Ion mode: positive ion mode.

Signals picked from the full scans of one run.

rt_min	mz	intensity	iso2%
0.63	466.500	1.6e4	-
0.63	476.258	1.4e4	-
0.63	489.428	1.4e4	-
0.63	478.360	1.4e4	-
0.63	472.290	1.4e4	-
0.63	498.451	1.0e4	-
0.63	450.411	9.8e3	-
0.64	466.270	1.6e4	-
0.64	466.252	1.5e4	-
0.64	478.534	1.4e4	-
0.64	455.279	1.4e4	-
0.64	478.206	1.3e4	-
0.64	464.924	1.1e4	-
0.64	462.256	9.9e3	-
0.65	491.461	1.7e4	-
0.65	493.315	1.7e4	-
0.65	463.954	1.0e4	-
0.65	452.458	9.5e3	-
0.67	460.165	1.5e4	-
0.67	489.864	1.4e4	-
0.67	452.344	1.4e4	-
0.67	497.896	1.1e4	-
0.68	491.947	1.5e4	-
0.68	460.291	1.4e4	-
0.68	453.229	1.3e4	-
0.69	462.307	1.2e4	-
2.47	1010.487	1.5e4	-
2.58	1089.004	1.3e4	-
2.59	1085.641	1.5e4	-
2.60	1065.180	1.4e4	-
2.60	1093.947	1.2e4	-
2.63	1084.348	1.4e4	-
2.63	1086.656	1.3e4	-
2.65	1057.600	1.2e4	-
2.66	1053.514	1.5e4	-
2.68	1082.574	1.6e4	-
2.68	1077.764	1.6e4	-
2.68	1080.343	1.3e4	-
2.69	1090.765	1.5e4	-
2.69	1063.298	1.3e4	-
2.75	1119.128	1.4e4	-
2.80	1115.940	1.7e4	-
2.80	1143.667	1.4e4	-
2.80	1124.973	1.3e4	-
2.82	1102.992	1.6e4	-
2.82	1109.958	1.6e4	-
2.82	1116.518	1.5e4	-
2.84	1114.528	1.5e4	-
